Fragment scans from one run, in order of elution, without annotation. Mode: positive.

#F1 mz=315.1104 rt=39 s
Peak m/z   rel_int
105.032    2651
149.059    10000
150.064    1150
155.033    927
315.106    1438

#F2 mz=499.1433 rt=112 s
Peak m/z   rel_int
152.069    542
163.037    489
166.052    515
283.110    750
301.119    640
319.130    1785
499.142    10000

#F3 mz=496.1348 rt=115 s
Peak m/z   rel_int
135.050    681
163.041    10000
164.039    714
177.008    765
267.068    664
307.082    975
325.087    798
496.130    672

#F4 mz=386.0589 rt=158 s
Peak m/z   rel_int
205.054    1231
223.066    2695
241.076    1322
247.066    828
265.074    4233
266.076    487
283.087    10000
284.089    1597
301.097    3159
363.041    925
381.051    784

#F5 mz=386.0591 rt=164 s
Peak m/z   rel_int
205.054    1105
223.065    3538
241.076    1877
247.063    1037
265.074    4944
283.086    10000
284.084    615
301.095    2350
302.101    826
363.043    826
381.054    690

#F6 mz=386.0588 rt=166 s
Peak m/z   rel_int
131.084    466
133.102    672
187.043    428
205.052    1267
223.064    4036
224.067    688
241.075    1989
242.077    466
247.061    1478
263.058    428
265.074    5366
266.078    1046
283.086    10000
284.088    1522
301.098    2866
363.043    1105
381.048    672
383.150    444

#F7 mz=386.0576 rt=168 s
Peak m/z   rel_int
109.100    593
131.084    630
133.102    1445
151.112    698
172.946    519
205.054    766
223.065    3108
241.077    1847
247.063    1284
265.076    4304
266.084    475
267.077    494
283.085    10000
284.095    865
301.097    2588
363.040    1488
383.171    1823
384.165    1056

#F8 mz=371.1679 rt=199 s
Peak m/z   rel_int
109.066    405
133.101    1246
173.132    740
191.143    779
259.079    10000
260.084    623
371.168    2969

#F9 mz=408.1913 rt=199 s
Peak m/z   rel_int
109.065    8947
121.101    4502
131.085    4616
133.102    8531
149.095    5204
149.133    6841
151.111    8473
191.072    10000
209.156    6780
245.083    7776
283.120    5143

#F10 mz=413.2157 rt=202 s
Peak m/z   rel_int
147.044    1168
196.074    270
203.051    278
355.171    259
411.199    3088
413.215    10000

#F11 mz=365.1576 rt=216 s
Peak m/z   rel_int
185.119    451
245.090    414
305.114    1154
365.159    10000

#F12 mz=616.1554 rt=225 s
Peak m/z   rel_int
85.029     756
129.054    818
153.018    1796
163.040    450
289.072    10000
290.075    1837
317.051    823
318.068    577
331.101    2742
345.030    475
363.038    1140
381.051    1089
394.069    527
405.053    591
462.100    3218
463.104    412
483.114    938
489.070    1113
507.083    1158
540.005    646

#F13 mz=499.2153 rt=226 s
Peak m/z   rel_int
163.041    578
251.160    473
289.055    630
413.211    1628
455.228    5405
456.230    724
497.203    1068
499.213    10000

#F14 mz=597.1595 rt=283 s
Peak m/z   rel_int
135.044    402
147.044    8467
148.048    1058
153.017    1129
163.039    10000
164.043    1416
165.054    479
207.067    1276
287.056    900
289.071    2727
290.071    424
291.086    608
307.082    671
325.090    1064
365.140    444

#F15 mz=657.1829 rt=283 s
Peak m/z   rel_int
147.043    886
153.020    1151
163.036    641
175.038    2435
177.054    469
207.066    10000
208.069    1132
289.072    1381
351.107    623
352.113    420
369.117    595

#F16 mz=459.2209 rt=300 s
Peak m/z   rel_int
128.045    57
163.037    79
177.006    84
185.040    94
201.007    57
237.034    124
285.096    125
287.073    237
311.080    76
315.123    58
315.177    384
316.175    71
329.085    302
331.133    55
347.094    430
348.098    163
349.154    333
350.161    73
357.189    170
367.165    92
391.164    132
397.221    1346
398.224    273
399.201    424
400.205    148
433.174    85
441.207    176
442.214    68
459.220    10000

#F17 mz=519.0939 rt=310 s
Peak m/z   rel_int
135.044    764
139.040    2683
147.045    555
163.042    1100
249.054    712
277.053    414
294.028    504
294.049    508
295.059    10000
296.066    1719
321.041    2249
322.045    631
323.052    537
341.068    516
473.182    559
517.171    495

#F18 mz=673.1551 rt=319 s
Peak m/z   rel_int
135.044    816
137.023    428
139.039    814
151.040    571
163.039    10000
164.043    756
177.055    545
181.049    756
267.066    585
268.075    651
269.073    488
295.062    2522
313.068    1470
321.046    414
365.067    939
429.099    474
475.105    514
493.114    1781
494.118    471

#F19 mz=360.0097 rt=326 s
Peak m/z   rel_int
99.045     1008
127.040    1680
169.014    1451
183.029    10000
184.033    1173
186.015    580
197.009    604
211.025    6621
212.031    569
215.020    480
229.037    1422
331.045    409

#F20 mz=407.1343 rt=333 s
Peak m/z   rel_int
133.066    1434
161.060    10000
162.064    1654
301.068    635
315.087    1593
375.118    470
405.025    1965

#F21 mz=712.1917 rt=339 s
Peak m/z   rel_int
213.040    1194
347.113    3352
348.116    638
369.095    10000
370.099    1349
387.104    637

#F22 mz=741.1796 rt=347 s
Peak m/z   rel_int
233.006    2168
365.065    861
367.079    7070
368.082    1119
382.068    622
397.090    10000
398.090    1653
399.099    1133
415.017    511
712.080    405
713.062    1128
714.052    598
726.099    410
727.091    424
728.082    2754
729.082    1515

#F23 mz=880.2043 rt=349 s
Peak m/z   rel_int
345.097    10000
346.100    1927
437.076    452
727.133    2170
728.138    954
745.144    2075
746.147    786

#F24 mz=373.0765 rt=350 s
Peak m/z   rel_int
169.011    476
183.031    2690
211.024    2386
229.037    471
270.088    551
284.066    551
312.065    1503
313.066    1302
315.052    1549
327.047    2771
330.035    930
330.077    792
331.079    557
342.071    3201
345.063    10000
345.099    4436
346.066    844
346.100    1216
358.039    568
359.077    580
360.081    1617

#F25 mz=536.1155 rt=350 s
Peak m/z   rel_int
312.064    1548
315.050    1172
330.073    846
345.098    10000
346.100    2106
400.011    402
401.047    453
404.039    630
419.065    2070
420.066    551
437.075    2893
438.080    836

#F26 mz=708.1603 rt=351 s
Peak m/z   rel_int
345.097    1498
367.079    10000
368.083    1382

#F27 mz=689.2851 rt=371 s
Peak m/z   rel_int
163.037    134
557.204    157
558.199    147
630.234    188
631.233    108
657.255    602
658.261    1548
659.265    1118
660.260    274
671.277    753
672.274    686
673.273    271
674.264    318
689.282    10000

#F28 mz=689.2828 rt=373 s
Peak m/z   rel_int
556.196    181
557.213    221
657.258    840
658.265    1984
659.267    1066
660.265    634
671.269    1141
672.278    413
673.274    387
674.273    224
689.282    10000

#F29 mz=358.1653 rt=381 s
Peak m/z   rel_int
95.086     603
98.975     699
119.019    936
127.036    474
128.989    570
131.003    2040
147.034    570
149.014    3752
156.036    10000
158.997    1130
165.044    581
167.023    2083
171.001    646
173.012    845
177.008    1302
182.031    754
189.008    781
191.027    592
195.019    947
203.020    463
209.034    721
219.016    947
221.032    850
227.024    522
228.059    1345
237.032    500
237.062    1410
261.027    598
277.141    915
293.058    1669
311.065    2455
313.071    657
317.180    883
329.094    522
335.190    1884
358.167    1539

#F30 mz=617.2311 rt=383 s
Peak m/z   rel_int
182.998    212
201.008    299
219.019    147
246.961    162
258.981    178
264.970    695
282.980    1689
283.986    154
291.941    136
300.991    2593
301.991    181
302.986    175
317.178    782
318.183    168
331.956    301
335.190    1142
336.194    220
351.964    171
357.017    381
373.964    130
375.026    1129
376.032    146
391.218    382
393.971    681
413.978    372
415.971    463
455.989    470
457.988    163
475.996    642
477.989    1326
540.005    3018
557.211    376
558.016    1177
558.220    169
599.224    443
617.230    10000

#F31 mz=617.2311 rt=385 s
Peak m/z   rel_int
182.998    227
201.007    309
219.020    236
240.969    186
246.978    133
264.970    775
282.980    1783
289.946    207
300.991    1996
301.997    190
302.995    151
317.182    773
331.954    312
335.191    1233
336.194    213
351.955    260
353.955    134
357.015    585
373.961    134
375.028    1142
391.216    341
393.971    535
413.976    364
415.973    436
455.988    470
457.978    153
475.994    655
477.991    944
489.177    174
540.007    2820
557.207    200
558.017    919
599.221    332
617.231    10000

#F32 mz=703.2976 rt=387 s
Peak m/z   rel_int
537.305    567
538.308    493
657.257    424
658.261    640
659.267    405
699.356    1923
700.361    10000
701.362    2319
703.298    3511

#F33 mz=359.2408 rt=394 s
Peak m/z   rel_int
149.059    463
197.011    447
298.085    589
311.054    2739
312.061    582
326.078    833
329.066    10000
330.069    1674
344.089    1242
359.237    416

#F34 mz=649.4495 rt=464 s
Peak m/z   rel_int
337.106    1222
338.109    472
649.451    10000

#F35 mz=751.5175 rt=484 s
Peak m/z   rel_int
184.073    2515
493.398    403
749.307    280
751.519    10000

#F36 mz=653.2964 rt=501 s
Peak m/z   rel_int
337.104    1588
523.274    1131
524.265    438
551.263    2549
552.272    775
565.282    781
579.260    4023
580.265    1648
583.290    3621
584.295    1843
593.278    940
594.278    654
610.276    554
611.287    10000
612.291    3594
613.294    983
621.264    1075
622.275    410
625.298    1148
626.303    646
653.298    2983

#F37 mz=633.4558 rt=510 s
Peak m/z   rel_int
577.275    486
633.456    10000

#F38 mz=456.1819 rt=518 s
Peak m/z   rel_int
123.082    2820
124.085    3127
156.015    2133
204.044    10000
213.113    2891
278.083    6162
279.092    8936
456.183    4053

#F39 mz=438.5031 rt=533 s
Peak m/z   rel_int
214.255    338
438.503    10000

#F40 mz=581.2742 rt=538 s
Peak m/z   rel_int
491.248    413
517.223    397
553.277    1721
554.281    978
563.265    790
564.282    513
579.351    759
581.274    10000

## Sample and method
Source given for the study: food metagenome
Acquired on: maXis
Study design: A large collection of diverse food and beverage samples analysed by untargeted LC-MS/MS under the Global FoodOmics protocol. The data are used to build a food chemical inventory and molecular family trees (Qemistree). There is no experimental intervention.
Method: dilution 1x
Material: chocolate mint
Project: GFOP - subsets - Qemistree
MassIVE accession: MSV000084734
